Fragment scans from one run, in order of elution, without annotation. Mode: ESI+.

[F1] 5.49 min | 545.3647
m/z          int
149.0603     0.06
215.0313     0.08
233.0829     0.06
337.1053     0.21
338.6751     0.07
376.7192     0.08
389.1622     0.07
401.2172     0.10
456.9294     0.07
462.3286     0.07
487.2743     0.08
538.2296     0.10
543.2855     0.07
545.3661     1.00

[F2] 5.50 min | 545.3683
m/z          int
83.0492      0.09
145.0436     0.11
162.1151     0.11
173.0948     0.12
337.1036     0.62
341.0703     0.09
379.1133     0.09
424.9818     0.10
427.1091     0.10
443.1841     0.09
484.9784     0.12
515.0771     0.13
523.6132     0.10
545.3655     1.00

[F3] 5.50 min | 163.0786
m/z          int
105.0344     0.33
106.0373     0.10
117.0544     0.07
122.0745     0.07
123.0912     0.06
144.0645     0.07
163.0748     1.00

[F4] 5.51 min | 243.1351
m/z          int
81.0698      0.06
105.0328     0.05
113.0973     0.05
150.1368     0.06
152.0069     0.05
156.0948     0.05
173.9986     0.10
192.0977     0.05
212.9169     0.07
218.0443     0.05
231.8864     0.05
237.9660     0.05
239.0716     0.10
243.1367     1.00

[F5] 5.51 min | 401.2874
m/z          int
115.9548     0.06
133.9762     0.06
215.0241     0.08
232.9878     0.06
259.7870     0.07
343.0491     0.07
367.0003     0.08
376.0182     0.06
378.9994     0.06
382.0291     0.08
399.0775     0.08
399.2255     0.06
399.3044     0.23
401.2870     1.00

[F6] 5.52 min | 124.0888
m/z          int
83.0616      0.08
97.0293      0.04
107.0628     0.04
124.0861     1.00

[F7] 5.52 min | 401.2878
m/z          int
115.9647     0.06
149.0610     0.12
197.0234     0.06
275.0425     0.07
314.9730     0.07
337.9983     0.05
356.9995     0.08
366.9922     0.06
367.9998     0.09
377.0051     0.08
381.1767     0.05
399.0686     0.14
399.3119     0.24
401.2868     1.00

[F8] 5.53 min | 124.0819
m/z          int
84.0445      1.00
105.0438     1.00
113.9671     0.75

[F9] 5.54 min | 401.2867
m/z          int
115.9580     0.27
133.9713     0.09
188.8876     0.07
197.0258     0.08
215.0262     0.07
220.0370     0.09
247.9330     0.16
299.0329     0.07
331.9430     0.07
356.9719     0.07
377.9540     0.07
399.0831     0.07
399.3022     0.28
401.2897     1.00

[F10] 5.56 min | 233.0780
m/z          int
96.0534      0.09
120.0815     0.06
127.1119     0.08
147.0160     0.10
160.0823     0.06
186.9964     0.09
191.0928     0.12
192.9467     0.08
194.1318     0.06
198.0255     0.09
209.0112     0.07
210.9357     0.07
215.0173     0.07
233.0782     1.00

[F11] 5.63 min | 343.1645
m/z          int
105.0338     0.34
106.0368     0.07
163.0388     0.05
163.0750     1.00
164.0756     0.11
189.0397     0.04
292.9305     0.07
325.2497     0.04
326.2556     0.04

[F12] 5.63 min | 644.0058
m/z          int
165.0889     0.06
280.1457     0.09
282.0482     0.07
337.1093     0.14
338.0987     0.06
364.9932     0.07
412.9682     0.08
546.1795     0.07
556.0443     0.06
585.0660     0.07
601.9963     0.09
636.3710     0.06
641.0128     0.12
644.0102     1.00

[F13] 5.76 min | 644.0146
m/z          int
190.0057     0.07
228.9808     0.08
245.1348     0.08
261.1252     0.08
282.0774     0.10
331.1868     0.07
337.1049     0.11
399.0827     0.07
400.1824     0.08
416.8743     0.08
441.0657     0.08
536.8055     0.08
642.3631     0.12
644.0073     1.00

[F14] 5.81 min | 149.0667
m/z          int
77.0383      0.13
105.0330     1.00
125.0338     0.10

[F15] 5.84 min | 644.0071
m/z          int
156.9873     0.08
163.0792     0.12
283.1618     0.10
337.1047     0.10
338.1064     0.09
379.2025     0.11
413.0370     0.09
416.0583     0.09
423.9192     0.09
489.1953     0.09
525.1284     0.09
529.0004     0.11
533.5039     0.10
644.0132     1.00

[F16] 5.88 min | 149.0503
m/z          int
95.0500      0.15
105.0339     1.00
106.0191     0.05
106.0380     0.05
128.1553     0.08

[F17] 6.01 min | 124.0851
m/z          int
84.9602      0.05
107.0574     0.03
124.0872     1.00

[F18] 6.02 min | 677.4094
m/z          int
337.1052     0.61
338.1033     0.13
365.0815     0.05
365.1348     1.00
366.1384     0.23
677.4102     0.14

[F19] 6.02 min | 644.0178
m/z          int
147.0079     0.06
199.1429     0.10
248.9828     0.06
259.0784     0.06
262.0397     0.11
286.9789     0.08
296.1833     0.07
300.9617     0.08
337.1158     0.11
447.1326     0.08
452.9831     0.08
476.2100     0.07
642.1443     0.09
644.0089     1.00

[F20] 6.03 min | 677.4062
m/z          int
337.1043     0.51
338.1016     0.08
365.1356     1.00
366.1365     0.13
677.4030     0.20

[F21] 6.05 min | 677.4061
m/z          int
337.0589     0.07
337.1051     0.53
338.1090     0.10
365.1356     1.00
366.1392     0.15
677.4058     0.23

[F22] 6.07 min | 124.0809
m/z          int
83.0591      0.61
93.0817      1.00

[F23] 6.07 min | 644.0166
m/z          int
100.0827     0.08
116.0031     0.10
169.0727     0.09
328.9329     0.11
333.2086     0.09
337.0999     0.12
338.1073     0.10
347.1229     0.09
365.1324     0.70
366.1376     0.14
367.1437     0.09
555.2740     0.08
602.0203     0.16
644.0117     1.00

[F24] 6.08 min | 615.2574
m/z          int
172.0971     0.06
212.9176     0.10
229.9182     0.07
237.0437     0.08
243.9387     0.07
245.9350     0.08
246.9301     0.06
267.9354     0.09
299.9490     0.07
311.9438     0.07
336.8344     0.07
337.1031     1.00
338.1064     0.16
498.1168     0.07

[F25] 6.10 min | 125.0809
m/z          int
79.0345      0.33
84.9597      1.00
102.9732     0.39
108.0436     0.33
112.0384     0.30

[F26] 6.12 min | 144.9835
m/z          int
85.0406      0.14
99.0442      0.05
103.0398     0.05
121.9656     1.00
122.9650     0.04
130.0577     0.05
131.0286     0.07
131.9595     0.18
144.9809     0.60

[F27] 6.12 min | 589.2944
m/z          int
180.1015     0.55
299.1383     1.00
301.1527     0.11
302.1578     0.20
303.1683     0.26
304.1773     0.16
332.9505     0.13
338.1072     0.13
343.1644     0.33
344.1732     0.19
464.2245     0.30
586.0005     0.15
587.0598     0.12
587.3289     0.11

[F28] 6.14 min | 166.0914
m/z          int
84.9597      0.13
102.9692     0.14
107.0561     0.09
124.0860     1.00
125.0915     0.29
125.9872     0.11
138.0544     0.09
148.0841     0.11
149.0634     0.11
152.0454     0.20

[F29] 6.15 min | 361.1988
m/z          int
105.0344     0.12
133.0832     0.05
149.0597     0.05
158.0942     0.05
163.0762     1.00
164.0801     0.08
165.0720     0.06
220.9715     0.06
283.1179     0.05
286.9829     0.05
317.0208     0.07
318.1706     0.07
325.1289     0.05
359.2079     0.06

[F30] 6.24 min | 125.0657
m/z          int
83.0608      0.36
84.9581      1.00
102.9507     0.35
116.9692     0.70
116.9964     0.38

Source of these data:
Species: Homo sapiens
Instrument: impact
Clinical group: healthy
Method: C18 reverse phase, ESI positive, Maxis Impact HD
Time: day 24
Extract: ethanol-water (9:1)
Material: feces
Dataset: Malawi Legume Study
